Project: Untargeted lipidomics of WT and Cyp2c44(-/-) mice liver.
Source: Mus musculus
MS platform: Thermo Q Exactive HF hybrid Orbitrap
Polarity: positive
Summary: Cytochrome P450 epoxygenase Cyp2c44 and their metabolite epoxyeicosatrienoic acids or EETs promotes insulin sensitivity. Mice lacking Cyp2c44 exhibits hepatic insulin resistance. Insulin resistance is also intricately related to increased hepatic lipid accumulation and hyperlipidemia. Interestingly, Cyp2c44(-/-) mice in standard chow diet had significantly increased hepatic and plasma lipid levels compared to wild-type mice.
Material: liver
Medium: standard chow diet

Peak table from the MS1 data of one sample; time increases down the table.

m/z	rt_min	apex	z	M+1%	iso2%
202.6522	8.67	7.7e6	2	13	-
202.8968	8.67	5.0e6	-	-	-
202.9030	8.67	3.6e6	-	-	-
754.5392	8.68	3.6e6	1	53	14
1560.1318	8.68	2.6e6	-	-	-
723.5124	8.68	2.1e6	-	-	-
1564.1286	8.68	2.1e6	1	81	-
1562.1391	8.68	1.6e6	-	-	-
1503.1179	8.68	1.1e6	-	-	-
1423.0282	8.70	9.3e6	1	99	52
724.5285	8.70	6.6e6	1	35	-
1596.1900	8.70	5.5e6	1	80	-
582.5090	8.70	3.6e6	1	37	-
818.5688	8.70	1.9e6	1	51	-
1510.1157	8.70	1.5e6	1	79	42
1486.1113	8.70	1.3e6	-	-	-
1484.1009	8.72	2.3e6	-	-	-
765.8030	8.72	2.1e6	-	-	-
755.4228	8.72	2.1e6	-	-	-
755.3795	8.72	1.9e6	-	-	-
765.8474	8.72	1.8e6	-	-	-
1397.0129	8.72	1.4e6	-	-	-
756.4147	8.72	1.0e6	-	-	-
818.6067	8.72	9.9e5	-	-	-
1468.1276	8.73	4.0e6	1	105	-
1584.0945	8.75	4.9e6	1	109	61
781.1279	8.77	3.1e6	-	-	-
786.1724	8.77	1.8e6	1	58	-
786.2193	8.77	1.5e6	1	52	-
788.0136	8.77	1.5e6	-	-	-
820.6219	8.78	5.7e6	1	56	-
1560.0952	8.78	4.2e6	1	109	89
787.6734	8.78	2.7e6	-	-	-
1453.1206	8.78	2.2e6	-	-	-
730.5394	8.78	1.8e6	-	-	-
1428.1077	8.78	1.1e6	-	-	-
700.5270	8.78	9.6e5	-	-	-
1598.2060	8.80	6.3e6	1	51	-
795.5699	8.80	5.0e6	-	-	-
783.6402	8.80	2.7e6	1	55	-
520.5079	8.80	2.6e6	1	44	-
1560.1952	8.80	1.8e6	1	84	35
710.5737	8.80	1.3e6	-	-	-
257.2262	8.80	1.0e6	-	-	-
1534.1740	8.80	9.7e5	1	116	-
757.6235	8.81	7.8e6	1	51	-
809.6542	8.81	3.8e6	1	60	-
203.1502	8.81	3.5e6	2	13	-
203.1564	8.81	2.6e6	-	-	-
982.2585	8.81	2.5e6	1	92	81
888.6480	8.81	2.4e6	1	69	-
1499.1551	8.81	1.8e6	1	89	-
203.4010	8.81	1.6e6	-	-	-
850.6294	8.81	1.6e6	1	65	-
203.4071	8.81	1.3e6	-	-	-
1486.0819	8.83	6.2e6	1	86	-
794.6075	8.83	5.7e6	1	54	-
1542.1416	8.83	3.8e6	1	89	-
590.5141	8.83	3.1e6	-	-	-
1530.1402	8.83	2.7e6	1	91	-
1586.2059	8.83	1.8e6	1	92	41
1592.1572	8.83	1.6e6	1	101	54
806.5705	8.84	7.8e6	1	51	-
822.6384	8.84	7.0e6	1	51	-
790.5615	8.84	2.5e6	1	46	-
1568.1598	8.84	2.3e6	1	94	70
922.2925	8.84	1.7e6	1	90	73
692.5224	8.84	9.9e5	-	-	-
1518.1428	8.86	3.7e6	-	-	-
1462.0809	8.86	3.3e6	1	99	-
1520.1049	8.86	1.5e6	1	101	-
1204.7770	8.86	1.3e6	1	79	-
1550.1076	8.86	9.8e5	1	118	-
766.6128	8.87	6.1e6	1	47	-
540.5344	8.87	5.3e6	1	34	-
804.6278	8.87	5.3e6	1	40	-
694.5624	8.87	5.1e6	1	45	13
1544.1614	8.87	4.9e6	1	90	-
622.6507	8.87	3.4e6	1	37	-
1526.1113	8.87	2.2e6	1	91	-
200.1502	8.87	1.7e6	-	-	-
1387.0731	8.87	1.2e6	-	-	-
200.1561	8.87	1.2e6	-	-	-
1520.1990	8.87	1.1e6	-	-	-
591.5183	8.87	1.1e6	-	-	-
803.6656	8.87	1.1e6	1	50	-
834.6407	8.87	9.5e5	-	-	-
856.6444	8.89	6.4e6	1	54	-
526.5184	8.89	6.2e6	1	47	-
797.6570	8.89	5.7e6	-	-	-
1496.1016	8.89	4.0e6	1	95	42
1522.1115	8.89	3.6e6	1	83	52
617.5150	8.89	3.0e6	1	62	-
708.5788	8.89	2.7e6	1	46	-
643.5292	8.89	2.7e6	1	38	-
808.5825	8.89	2.3e6	1	38	-
203.1793	8.89	2.0e6	-	-	-
1552.1275	8.89	1.8e6	1	75	-
361.2736	8.89	1.7e6	-	-	-
890.6630	8.89	1.7e6	1	55	-
835.6064	8.89	1.6e6	-	-	-
777.6477	8.89	1.4e6	1	69	-
283.2055	8.89	1.1e6	-	-	-
672.5566	8.90	4.6e6	1	46	-
1207.0206	8.90	4.4e6	1	88	-
551.4811	8.90	3.9e6	1	42	-
832.6632	8.90	3.1e6	1	52	-
1147.9656	8.90	2.5e6	-	-	-
806.6522	8.90	2.5e6	1	44	-
539.4457	8.90	2.1e6	1	44	-
600.4985	8.90	1.8e6	-	-	-
698.5719	8.90	1.7e6	-	-	-
1564.1336	8.90	1.4e6	-	-	-
754.6193	8.90	1.4e6	1	61	-
926.7459	8.90	1.3e6	-	-	-
1235.0433	8.90	1.2e6	-	-	-
567.4770	8.91	8.6e6	1	48	-
732.5557	8.91	7.1e6	1	42	-
549.4653	8.91	3.9e6	1	41	-
1558.1760	8.91	3.4e6	1	85	-
872.6529	8.91	3.0e6	-	-	-
1532.1573	8.91	2.6e6	1	98	-
552.5340	8.91	2.4e6	1	46	-
1180.8710	8.91	2.2e6	-	-	-
417.3358	8.91	2.0e6	-	-	-
780.6335	8.91	1.8e6	1	50	-
1508.1942	8.91	1.7e6	1	88	-
209.6541	8.91	1.6e6	-	-	-
716.5974	8.91	1.5e6	-	-	-
1567.1751	8.91	1.4e6	1	83	-
209.6603	8.91	1.0e6	-	-	-
862.6788	8.91	9.9e5	-	-	-
702.5440	8.92	6.7e6	1	49	-
1541.1661	8.92	5.5e6	1	69	35
1056.2786	8.92	3.4e6	1	82	97
1157.0024	8.92	2.8e6	1	92	-
311.2578	8.92	2.8e6	-	-	-
1584.1900	8.92	2.7e6	1	107	-
789.0198	8.92	2.4e6	-	-	-
549.4872	8.92	1.6e6	-	-	-
876.6467	8.92	1.4e6	1	64	-
558.5094	8.92	1.3e6	-	-	-
1547.1758	8.92	1.3e6	-	-	-
1345.0609	8.92	1.2e6	-	-	-
1183.0207	8.94	9.3e6	1	73	34
1407.1368	8.94	7.1e6	1	95	46
846.6400	8.94	5.7e6	1	57	-
1381.1197	8.94	4.6e6	1	97	-
874.6711	8.94	3.6e6	1	62	-
789.5520	8.94	2.4e6	-	-	-
742.6117	8.94	2.3e6	1	53	-
794.1656	8.94	2.2e6	-	-	-
783.1280	8.94	2.1e6	-	-	-
1177.0274	8.94	1.6e6	1	66	-
1490.1485	8.94	1.5e6	-	-	-
1355.0999	8.94	1.3e6	1	92	-
1516.1638	8.94	1.3e6	1	99	79
1255.0760	8.95	7.5e6	1	94	48
1524.1951	8.95	2.1e6	1	86	-
1433.1516	8.95	9.7e5	-	-	-
728.5592	8.96	5.3e6	1	56	-
263.2368	8.96	2.6e6	-	-	-
641.5126	8.96	1.2e6	-	-	-
593.5137	8.98	9.4e6	1	41	-
610.8197	8.98	3.2e6	-	-	-
1573.2601	8.98	2.3e6	1	80	-
203.6540	8.98	2.0e6	-	-	-
704.5578	8.98	1.9e6	-	-	-
300.9934	8.98	1.9e6	-	-	-
996.3104	8.98	1.8e6	-	-	-
203.6601	8.98	1.7e6	-	-	-
615.4968	8.98	1.5e6	-	-	-
202.9131	8.98	1.4e6	-	-	-
817.6801	8.98	1.3e6	-	-	-
203.9050	8.98	1.2e6	-	-	-
202.9190	8.98	1.1e6	-	-	-
730.5761	8.99	5.6e6	1	43	-
538.5187	8.99	4.5e6	1	48	-
734.6069	8.99	3.9e6	1	57	-
676.5294	8.99	2.2e6	-	-	-
830.6068	8.99	2.0e6	-	-	-
1206.7925	8.99	1.8e6	1	58	-
1560.1839	8.99	1.4e6	-	-	-
786.0626	8.99	9.8e5	2	84	-
1557.2296	9.01	2.2e6	1	81	-
674.5728	9.01	1.5e6	1	46	-
1501.9420	9.01	9.8e5	-	-	-
618.5825	9.02	8.8e6	1	42	10
648.5568	9.02	8.8e6	1	41	-
1505.1982	9.02	5.2e6	1	86	44
1531.2127	9.02	4.5e6	1	90	47
852.6469	9.02	3.3e6	1	59	-
1492.1277	9.02	2.9e6	1	87	-
1518.1451	9.02	2.2e6	-	-	-
670.5781	9.02	2.2e6	1	54	-
916.6799	9.02	1.8e6	-	-	-
1181.8757	9.02	1.5e6	1	63	-
760.0279	9.02	1.5e6	-	-	-
784.6308	9.02	1.3e6	-	-	-
1520.1553	9.02	1.2e6	-	-	-
